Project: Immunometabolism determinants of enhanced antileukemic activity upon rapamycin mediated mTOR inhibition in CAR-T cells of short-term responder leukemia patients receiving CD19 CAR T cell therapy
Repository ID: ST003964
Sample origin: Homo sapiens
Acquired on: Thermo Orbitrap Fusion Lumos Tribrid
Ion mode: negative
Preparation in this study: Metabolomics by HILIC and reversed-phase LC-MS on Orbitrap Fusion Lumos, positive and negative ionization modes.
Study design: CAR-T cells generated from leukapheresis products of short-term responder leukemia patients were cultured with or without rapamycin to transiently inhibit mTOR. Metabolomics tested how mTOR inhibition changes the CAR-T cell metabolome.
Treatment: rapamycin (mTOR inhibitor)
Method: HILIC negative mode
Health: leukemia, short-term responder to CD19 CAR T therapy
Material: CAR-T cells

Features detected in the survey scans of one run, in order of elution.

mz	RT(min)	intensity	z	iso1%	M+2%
295.0501	11.02	2.7e5	-	-	-
141.0109	11.02	1.6e5	-	-	-
297.0470	11.02	1.1e5	-	-	-
333.0741	11.02	8.9e4	-	-	-
111.0200	11.02	6.2e4	-	-	-
131.0714	11.02	5.9e4	-	-	-
647.1080	11.02	5.9e4	-	-	-
273.9787	11.02	5.5e4	-	-	-
259.0730	11.02	5.4e4	-	-	-
743.1827	11.02	4.6e4	-	-	-
287.9761	11.02	4.1e4	-	-	-
565.1043	11.03	1.4e5	1	18	-
152.0024	11.03	5.0e4	-	-	-
87.0088	11.04	2.9e5	-	-	-
141.0199	11.04	2.4e5	-	-	-
94.9807	11.04	2.4e5	-	-	-
102.0098	11.04	6.9e4	-	-	-
114.9363	11.04	5.1e4	-	-	-
124.0074	11.04	4.4e4	-	-	-
141.0233	11.05	1.9e5	-	-	-
332.0899	11.05	8.1e4	-	-	-
209.0043	11.05	7.3e4	-	-	-
141.0293	11.05	5.2e4	-	-	-
183.0062	11.05	4.0e4	-	-	-
98.9720	11.06	3.1e5	-	-	-
123.9021	11.06	1.8e5	-	-	-
72.9931	11.06	1.8e5	-	-	-
221.0307	11.06	1.2e5	-	-	-
337.0591	11.06	6.4e4	-	-	-
116.9286	11.07	2.6e5	-	-	-
194.9887	11.07	9.5e4	-	-	-
195.0445	11.07	3.9e5	1	5	4
141.0303	11.07	4.7e4	-	-	-
264.9917	11.07	4.0e4	-	-	-
551.0328	11.08	8.2e4	-	-	-
387.0262	11.10	5.0e5	-	-	-
469.0293	11.10	2.0e5	1	15	-
455.0138	11.10	4.8e4	-	-	-
143.9914	11.11	1.7e5	-	-	-
373.0105	11.11	1.1e5	-	-	-
124.1219	11.13	1.8e5	-	-	-
157.9707	11.13	6.0e4	-	-	-
388.0296	11.13	5.8e4	-	-	-
206.0604	11.14	1.8e5	-	-	-
141.0117	11.14	1.5e5	-	-	-
522.9523	11.14	6.4e4	-	-	-
197.9632	11.14	5.5e4	-	-	-
154.9961	11.14	4.3e4	-	-	-
291.0075	11.15	1.4e5	-	-	-
141.0104	11.15	1.4e5	-	-	-
113.9890	11.15	7.5e4	-	-	-
115.0401	11.16	1.7e5	-	-	-
72.9931	11.16	1.7e5	-	-	-
141.0234	11.17	1.4e5	-	-	-
440.9492	11.18	1.1e5	1	18	29
440.8949	11.19	4.6e4	-	-	-
358.9461	11.21	1.8e5	-	-	-
123.9021	11.21	1.4e5	-	-	-
200.9862	11.21	8.7e4	-	-	-
122.9758	11.22	2.6e5	-	-	-
157.0142	11.23	4.3e4	-	-	-
116.9286	11.24	3.1e5	-	-	-
141.0109	11.24	1.2e5	-	-	-
94.9807	11.25	2.2e5	-	-	-
141.0109	11.26	1.1e5	-	-	-
116.9286	11.27	3.1e5	-	-	-
220.0761	11.28	1.5e5	-	-	-
418.9674	11.28	6.7e4	-	-	-
500.9161	11.28	5.3e4	-	-	-
170.0435	11.29	5.4e4	-	-	-
114.9205	11.30	5.3e4	-	-	-
116.9725	11.31	2.2e5	-	-	-
123.9021	11.31	1.6e5	-	-	-
119.9470	11.31	1.0e5	-	-	-
118.9696	11.31	7.1e4	-	-	-
92.9281	11.31	6.7e4	-	-	-
94.9251	11.31	4.2e4	-	-	-
251.0706	11.32	6.7e4	-	-	-
94.9807	11.33	2.2e5	-	-	-
130.0510	11.33	1.2e5	-	-	-
141.0229	11.33	9.9e4	-	-	-
88.0405	11.34	2.7e5	-	-	-
130.0622	11.34	1.2e5	-	-	-
294.0683	11.34	7.1e4	-	-	-
376.0714	11.34	5.0e4	-	-	-
156.9123	11.34	3.8e5	-	-	-
116.9286	11.34	3.6e5	-	-	-
212.0652	11.34	3.1e5	1	8	-
212.0540	11.34	5.9e4	-	-	-
114.9205	11.34	4.4e4	-	-	-
358.8918	11.35	5.9e4	-	-	-
300.1218	11.36	5.7e4	-	-	-
226.0850	11.36	4.1e4	-	-	-
194.9399	11.38	4.2e4	-	-	-
94.9807	11.39	2.3e5	-	-	-
116.9286	11.40	3.6e5	-	-	-
418.9130	11.40	9.8e4	-	-	-
360.9452	11.40	4.0e4	-	-	-
141.0229	11.42	1.1e5	-	-	-
167.0496	11.44	2.0e5	-	-	-
